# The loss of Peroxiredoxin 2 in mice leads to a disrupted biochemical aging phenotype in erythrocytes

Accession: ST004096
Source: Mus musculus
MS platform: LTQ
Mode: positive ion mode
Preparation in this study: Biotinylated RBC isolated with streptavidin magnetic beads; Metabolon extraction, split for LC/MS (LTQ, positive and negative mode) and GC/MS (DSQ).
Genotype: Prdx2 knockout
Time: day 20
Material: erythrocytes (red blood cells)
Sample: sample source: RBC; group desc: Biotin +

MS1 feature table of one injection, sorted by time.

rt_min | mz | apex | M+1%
5.74 | 827.4 | 1.8e4 | -
5.74 | 219.2 | 1.3e4 | -
5.74 | 233.1 | 1.2e4 | -
5.74 | 534.3 | 1.0e4 | -
5.74 | 275.3 | 8.3e3 | -
5.74 | 843.8 | 8.2e3 | -
5.75 | 399.2 | 3.9e4 | -
5.75 | 850.3 | 2.9e4 | -
5.75 | 452.2 | 2.9e4 | -
5.75 | 195.1 | 2.4e4 | -
5.75 | 803.7 | 2.2e4 | -
5.75 | 774.1 | 1.5e4 | -
5.75 | 694.6 | 1.4e4 | -
5.75 | 775.6 | 1.3e4 | -
5.75 | 260.2 | 8.9e3 | -
5.75 | 665.2 | 7.1e3 | -
5.76 | 408.4 | 3.1e4 | -
5.76 | 831.2 | 1.6e4 | -
5.76 | 791.8 | 1.4e4 | -
5.76 | 192.1 | 1.4e4 | -
5.76 | 131.2 | 1.1e4 | -
5.76 | 606.4 | 1.0e4 | -
5.76 | 141.2 | 6.4e3 | -
5.76 | 780.3 | 3.7e4 | -
5.76 | 364.2 | 3.6e4 | -
5.76 | 806.5 | 2.2e4 | -
5.76 | 674.2 | 1.3e4 | -
5.76 | 738.2 | 1.1e4 | -
5.76 | 504.5 | 9.5e3 | -
5.77 | 412.4 | 3.5e4 | -
5.77 | 320.2 | 2.4e4 | -
5.77 | 826.6 | 2.3e4 | -
5.77 | 502.2 | 2.0e4 | -
5.77 | 365.3 | 2.0e4 | -
5.77 | 536.0 | 1.8e4 | -
5.77 | 406.7 | 1.4e4 | -
5.77 | 366.3 | 1.4e4 | -
5.77 | 164.0 | 1.3e4 | -
5.77 | 461.5 | 1.2e4 | -
5.77 | 137.2 | 5.9e3 | -
5.78 | 838.7 | 5.3e4 | -
5.78 | 439.4 | 4.7e4 | -
5.78 | 386.2 | 3.0e4 | -
5.78 | 349.4 | 2.4e4 | 32
5.78 | 678.4 | 2.1e4 | -
5.78 | 381.7 | 1.9e4 | -
5.78 | 164.3 | 1.9e4 | -
5.78 | 825.0 | 1.9e4 | -
5.78 | 845.5 | 1.9e4 | -
5.78 | 679.6 | 1.8e4 | -
5.78 | 718.4 | 1.8e4 | -
5.78 | 825.7 | 1.8e4 | -
5.78 | 851.3 | 1.8e4 | -
5.78 | 682.7 | 1.5e4 | -
5.78 | 779.5 | 1.5e4 | -
5.78 | 358.4 | 1.4e4 | -
5.78 | 286.4 | 1.0e4 | -
5.78 | 566.8 | 8.5e3 | -
5.78 | 105.0 | 7.8e3 | -
5.78 | 482.1 | 3.2e4 | -
5.78 | 801.7 | 2.9e4 | -
5.78 | 800.5 | 2.1e4 | -
5.78 | 855.6 | 1.5e4 | -
5.78 | 306.4 | 1.5e4 | -
5.78 | 732.6 | 1.3e4 | -
5.78 | 866.6 | 1.3e4 | -
5.78 | 334.4 | 1.2e4 | -
5.78 | 250.2 | 1.1e4 | -
5.78 | 226.2 | 1.1e4 | -
5.78 | 705.5 | 9.9e3 | -
5.78 | 700.5 | 9.4e3 | -
5.78 | 448.2 | 9.0e3 | -
5.78 | 646.3 | 9.0e3 | -
5.78 | 235.1 | 8.8e3 | -
5.79 | 754.4 | 3.5e4 | 70
5.79 | 585.2 | 2.3e4 | -
5.79 | 445.4 | 2.3e4 | -
5.79 | 680.5 | 2.2e4 | -
5.79 | 378.3 | 2.2e4 | -
5.79 | 796.2 | 2.1e4 | -
5.79 | 346.2 | 1.6e4 | -
5.79 | 778.5 | 1.3e4 | -
5.79 | 771.4 | 1.2e4 | -
5.79 | 888.1 | 1.2e4 | -
5.79 | 424.3 | 1.2e4 | -
5.79 | 842.9 | 1.1e4 | -
5.79 | 531.5 | 1.1e4 | -
5.79 | 953.4 | 1.0e4 | -
5.79 | 823.4 | 1.0e4 | -
5.79 | 293.3 | 1.0e4 | -
5.79 | 556.3 | 7.9e3 | -
5.80 | 853.4 | 4.1e4 | -
5.80 | 362.2 | 3.4e4 | -
5.80 | 431.4 | 2.5e4 | -
5.80 | 232.0 | 1.9e4 | -
5.80 | 425.4 | 1.7e4 | -
5.80 | 871.6 | 1.7e4 | -
5.80 | 859.7 | 1.6e4 | -
5.80 | 547.3 | 1.6e4 | 30
5.80 | 179.2 | 1.5e4 | -
5.80 | 865.4 | 1.2e4 | -
5.80 | 265.2 | 1.1e4 | -
5.80 | 708.2 | 1.1e4 | 51
5.80 | 957.4 | 1.0e4 | -
5.80 | 236.2 | 1.0e4 | -
5.80 | 462.7 | 9.8e3 | -
5.80 | 145.2 | 8.0e3 | -
5.80 | 467.2 | 5.6e4 | 40
5.80 | 871.1 | 3.3e4 | 50
5.80 | 532.2 | 2.4e4 | -
5.80 | 174.2 | 1.8e4 | -
5.80 | 874.9 | 1.2e4 | -
5.80 | 540.0 | 1.1e4 | -
5.80 | 686.4 | 9.7e3 | -
5.80 | 890.0 | 9.6e3 | -
5.81 | 867.5 | 3.6e4 | -
5.81 | 157.2 | 1.6e4 | -
5.81 | 747.6 | 1.2e4 | -
5.81 | 266.2 | 8.7e3 | -
5.81 | 696.5 | 7.2e3 | -
5.81 | 746.3 | 6.2e3 | -
5.81 | 864.3 | 5.8e3 | -
5.82 | 852.4 | 1.7e4 | -
5.82 | 363.3 | 1.7e4 | -
5.82 | 580.1 | 1.7e4 | -
5.82 | 887.7 | 1.5e4 | -
5.82 | 608.4 | 1.5e4 | -
5.82 | 242.2 | 1.4e4 | -
5.82 | 855.8 | 1.3e4 | -
5.82 | 321.4 | 1.2e4 | -
5.82 | 221.2 | 1.1e4 | -
5.82 | 583.6 | 1.0e4 | -
5.82 | 652.4 | 1.0e4 | -
5.82 | 296.5 | 9.2e3 | -
5.82 | 205.1 | 5.0e4 | -
5.82 | 204.2 | 4.3e4 | -
5.82 | 785.8 | 2.8e4 | -
5.82 | 904.1 | 1.4e4 | -
5.82 | 194.2 | 1.2e4 | -
5.82 | 247.2 | 1.2e4 | -
5.82 | 902.1 | 1.1e4 | -
5.82 | 507.4 | 1.0e4 | -
5.82 | 797.3 | 1.0e4 | -
5.82 | 614.3 | 8.5e3 | -
5.82 | 673.2 | 7.3e3 | -
5.82 | 473.4 | 5.8e3 | -
5.83 | 369.4 | 2.7e4 | -
5.83 | 584.2 | 2.4e4 | -
5.83 | 829.4 | 1.7e4 | -
5.83 | 268.2 | 1.7e4 | -
5.83 | 233.3 | 1.5e4 | -
5.83 | 872.7 | 1.5e4 | -
5.83 | 844.6 | 1.5e4 | -
5.83 | 711.6 | 1.4e4 | -
5.83 | 904.6 | 1.2e4 | -
5.83 | 191.2 | 1.2e4 | -
5.84 | 869.4 | 3.9e4 | 48
5.84 | 900.4 | 2.7e4 | -
5.84 | 854.2 | 2.1e4 | 62
5.84 | 376.3 | 2.0e4 | -
5.84 | 829.9 | 1.5e4 | -
5.84 | 591.5 | 1.5e4 | -
5.84 | 880.2 | 1.2e4 | -
5.84 | 519.7 | 1.0e4 | -
5.84 | 127.2 | 9.4e3 | -
5.84 | 897.6 | 4.6e4 | 64
5.84 | 375.2 | 4.2e4 | -
5.84 | 667.8 | 2.9e4 | 23
5.84 | 900.1 | 2.6e4 | 50
5.84 | 821.4 | 2.4e4 | -
5.84 | 604.6 | 1.9e4 | -
5.84 | 328.3 | 1.7e4 | -
5.84 | 124.1 | 1.7e4 | -
5.84 | 616.7 | 1.4e4 | -
5.84 | 705.7 | 1.2e4 | -
5.84 | 684.1 | 1.1e4 | -
5.84 | 222.2 | 1.0e4 | -
5.84 | 736.4 | 9.6e3 | -
5.84 | 881.6 | 9.5e3 | -
5.85 | 374.0 | 5.5e4 | -
5.85 | 357.2 | 3.2e4 | -
5.85 | 409.7 | 3.1e4 | -
5.85 | 645.7 | 2.0e4 | -
5.85 | 646.6 | 1.4e4 | -
5.85 | 876.3 | 1.4e4 | -
5.85 | 170.2 | 1.2e4 | -
5.85 | 348.2 | 1.0e4 | -
5.85 | 537.1 | 9.8e3 | -
5.85 | 922.1 | 8.3e3 | -
5.85 | 134.1 | 8.1e3 | -
5.86 | 623.8 | 3.2e4 | -
5.86 | 734.2 | 2.8e4 | -
5.86 | 373.3 | 2.3e4 | -
5.86 | 336.7 | 2.0e4 | -
5.86 | 598.3 | 1.9e4 | -
5.86 | 554.4 | 1.7e4 | -
5.86 | 340.4 | 1.3e4 | -
5.86 | 638.3 | 1.3e4 | -
5.86 | 849.2 | 1.2e4 | -
5.86 | 219.1 | 1.0e4 | -
